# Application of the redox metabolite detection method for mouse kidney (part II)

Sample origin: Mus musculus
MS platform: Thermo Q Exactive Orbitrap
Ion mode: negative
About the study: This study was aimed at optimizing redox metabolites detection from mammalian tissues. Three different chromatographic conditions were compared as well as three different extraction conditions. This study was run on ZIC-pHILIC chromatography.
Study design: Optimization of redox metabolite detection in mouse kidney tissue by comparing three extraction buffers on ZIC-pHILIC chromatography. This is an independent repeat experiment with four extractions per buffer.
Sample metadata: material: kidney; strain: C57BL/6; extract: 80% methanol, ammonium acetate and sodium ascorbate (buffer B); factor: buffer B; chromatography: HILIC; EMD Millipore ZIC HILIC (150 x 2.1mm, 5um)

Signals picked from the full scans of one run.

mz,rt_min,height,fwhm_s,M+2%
388.855,17.40,5.8e4,8,-
355.878,17.40,5.1e4,3,-
96.977,17.43,1.4e5,39,-
329.925,17.43,1.0e5,127,-
138.020,17.43,8.7e4,217,-
256.236,17.43,7.6e4,9,-
88.040,17.48,4.7e4,39,-
154.947,17.53,9.5e4,55,-
460.843,17.65,4.7e4,5,-
156.908,17.68,2.6e5,40,-
251.947,17.68,8.4e4,39,-
169.087,17.68,6.9e4,25,-
234.886,17.68,5.1e4,18,-
160.910,17.70,7.7e4,37,-
157.909,17.70,5.7e4,34,-
223.028,17.73,6.2e4,13,-
268.925,17.73,4.8e4,4,-
96.977,17.75,1.4e5,22,-
234.872,17.75,5.6e4,3,-
122.033,17.75,5.4e4,79,-
213.186,17.78,5.8e4,45,-
154.960,17.80,1.6e5,135,-
408.900,17.80,5.0e4,25,-
183.103,17.83,6.1e4,90,-
213.143,17.83,5.0e4,96,-
158.909,17.85,7.3e4,43,-
414.845,17.85,6.9e4,22,-
344.853,17.85,5.1e4,7,-
330.922,17.95,7.4e4,52,-
145.123,17.95,5.6e4,49,-
146.025,18.03,5.9e4,27,-
120.972,18.05,2.8e5,147,-
74.994,18.08,1.3e5,91,-
115.004,18.08,5.0e4,57,-
173.082,18.08,4.8e4,22,-
148.962,18.10,6.3e4,46,-
127.040,18.10,5.3e4,139,-
99.009,18.10,5.0e4,10,-
314.886,18.13,3.1e5,186,-
107.934,18.13,5.5e4,19,-
113.024,18.15,5.8e4,39,-
410.836,18.18,5.8e4,36,-
174.955,18.18,4.7e4,46,-
354.879,18.20,2.0e5,184,-
232.937,18.20,4.9e4,6,-
288.887,18.25,6.3e4,4,-
296.883,18.25,5.7e4,3,-
117.056,18.25,5.1e4,67,-
252.944,18.28,6.0e4,10,-
99.926,18.30,5.5e4,45,-
154.947,18.35,8.2e4,36,-
213.186,18.35,5.7e4,36,-
416.841,18.35,4.7e4,4,-
168.961,18.38,5.6e4,130,-
143.916,18.40,6.1e4,54,-
113.061,18.40,5.9e4,84,-
436.827,18.40,5.7e4,3,-
156.921,18.45,8.0e4,21,-
254.919,18.50,4.0e5,193,-
315.885,18.50,6.8e4,7,-
113.024,18.50,5.5e4,55,-
169.123,18.50,5.3e4,28,-
96.977,18.53,1.4e5,127,-
199.098,18.55,4.7e4,7,-
89.024,18.58,3.1e5,57,-
134.973,18.58,5.3e4,72,-
154.960,18.63,1.6e5,54,-
109.041,18.63,5.5e4,16,-
234.933,18.65,5.0e4,3,-
276.901,18.68,9.7e4,52,-
74.994,18.73,1.3e5,49,-
255.918,18.73,5.0e4,61,-
166.054,18.75,1.3e5,43,-
299.888,18.78,5.2e4,5,-
336.868,18.80,9.7e4,84,-
146.025,18.80,5.5e4,60,-
154.972,18.80,5.2e4,12,-
148.962,18.80,4.7e4,9,-
294.912,18.83,1.6e5,70,-
159.066,18.83,5.2e4,12,-
288.887,18.88,6.4e4,36,-
115.004,18.95,5.7e4,54,-
102.056,19.00,4.9e4,19,-
150.002,19.05,5.1e4,25,-
376.861,19.08,1.8e5,112,-
138.942,19.08,9.8e4,105,-
137.036,19.08,5.6e4,19,-
262.907,19.10,2.3e5,102,-
194.952,19.10,2.2e5,160,-
306.897,19.10,6.0e4,31,-
312.902,19.10,5.4e4,11,-
176.942,19.13,7.5e4,114,-
244.906,19.18,1.4e5,48,-
200.174,19.18,5.7e4,60,-
146.966,19.20,1.6e5,36,-
460.843,19.20,6.9e4,27,-
299.888,19.20,5.2e4,6,-
199.098,19.20,4.7e4,45,-
310.878,19.23,1.4e5,13,-
244.875,19.23,7.0e4,37,-
